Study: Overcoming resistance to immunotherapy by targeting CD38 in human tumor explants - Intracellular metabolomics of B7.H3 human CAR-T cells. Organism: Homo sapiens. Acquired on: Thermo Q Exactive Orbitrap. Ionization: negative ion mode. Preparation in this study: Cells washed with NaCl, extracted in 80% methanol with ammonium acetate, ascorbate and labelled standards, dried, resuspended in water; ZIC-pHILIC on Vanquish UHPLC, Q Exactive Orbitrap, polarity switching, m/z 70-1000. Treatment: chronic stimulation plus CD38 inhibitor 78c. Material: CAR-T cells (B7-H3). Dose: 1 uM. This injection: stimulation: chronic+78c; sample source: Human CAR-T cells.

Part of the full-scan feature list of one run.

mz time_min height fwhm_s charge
188.930 17.77 5.0e5 17 -
162.904 17.77 4.3e5 23 -
91.740 17.77 3.2e5 21 -
228.838 17.77 2.8e5 18 -
707.771 17.79 1.4e6 11 -
813.736 17.79 1.1e6 13 -
548.827 17.79 1.0e6 21 -
873.715 17.79 1.0e6 8 -
420.864 17.79 9.3e5 9 -
661.449 17.79 7.7e5 13 -
356.903 17.79 6.7e5 21 -
919.701 17.79 5.5e5 14 -
705.773 17.79 4.9e5 16 -
402.371 17.79 4.8e5 16 -
643.796 17.79 4.4e5 16 -
163.015 17.79 4.3e5 11 -
547.324 17.79 3.7e5 13 -
951.190 17.81 1.3e6 7 -
400.895 17.81 1.2e6 10 -
378.885 17.81 1.0e6 16 -
772.748 17.81 9.5e5 19 -
838.393 17.81 8.6e5 17 -
270.942 17.81 7.7e5 24 -
82.975 17.81 6.4e5 29 -
242.944 17.81 4.7e5 22 -
70.313 17.81 4.6e5 21 -
76.198 17.81 4.5e5 19 -
70.312 17.81 4.5e5 19 -
82.973 17.81 3.1e5 25 -
122.972 17.81 3.1e5 13 -
727.779 17.81 2.8e5 7 -
190.954 17.83 1.4e6 29 -
294.920 17.83 1.4e6 13 -
334.916 17.83 1.2e6 23 -
228.941 17.83 1.2e6 22 -
878.211 17.83 1.1e6 18 -
334.912 17.83 1.0e6 19 -
803.071 17.83 9.4e5 15 3
389.876 17.83 9.2e5 16 -
590.814 17.83 8.3e5 18 -
648.118 17.83 8.0e5 18 -
402.883 17.83 7.3e5 19 -
387.878 17.83 7.3e5 11 -
754.419 17.83 7.3e5 18 3
100.001 17.83 7.2e5 17 -
73.978 17.83 6.2e5 16 -
838.728 17.83 6.1e5 15 -
719.429 17.83 5.6e5 21 -
183.983 17.83 5.3e5 14 -
103.411 17.83 4.7e5 21 -
972.685 17.83 4.6e5 14 -
373.884 17.83 4.3e5 24 -
82.085 17.83 4.3e5 19 -
180.970 17.83 4.1e5 16 -
85.751 17.83 3.5e5 21 -
683.776 17.85 1.4e6 5 -
156.955 17.85 1.2e6 15 -
866.720 17.85 1.2e6 14 -
749.764 17.85 1.1e6 7 -
601.805 17.85 1.1e6 8 -
719.096 17.85 9.6e5 7 -
692.784 17.85 9.3e5 17 -
91.639 17.85 9.3e5 18 -
966.013 17.85 9.2e5 14 -
303.908 17.85 8.9e5 18 -
362.891 17.85 8.9e5 24 -
188.956 17.85 8.3e5 30 -
855.728 17.85 8.2e5 15 -
91.637 17.85 7.5e5 16 -
376.887 17.85 5.9e5 9 -
384.875 17.85 5.8e5 31 -
746.752 17.85 5.6e5 13 -
944.359 17.85 5.5e5 16 -
91.022 17.85 5.4e5 58 -
482.870 17.85 4.4e5 11 -
646.788 17.85 4.2e5 14 -
323.904 17.85 3.8e5 14 -
83.725 17.85 3.0e5 22 -
87.972 17.85 2.9e5 13 -
142.982 17.85 2.5e5 15 -
944.024 17.87 1.4e6 16 -
845.227 17.87 1.3e6 16 -
931.192 17.87 1.2e6 11 2
296.918 17.87 1.2e6 23 -
767.751 17.87 1.1e6 16 -
454.351 17.87 9.1e5 13 -
895.704 17.87 8.5e5 14 -
79.865 17.87 8.4e5 17 -
909.035 17.87 7.6e5 11 -
310.934 17.87 6.6e5 23 -
376.906 17.87 6.1e5 17 -
76.200 17.87 5.7e5 13 -
102.990 17.87 5.6e5 32 -
732.761 17.87 5.4e5 13 -
82.087 17.87 5.2e5 16 -
586.817 17.87 4.2e5 19 -
205.965 17.87 4.2e5 8 -
185.975 17.87 4.1e5 15 -
87.974 17.87 3.9e5 13 -
100.219 17.87 3.2e5 22 -
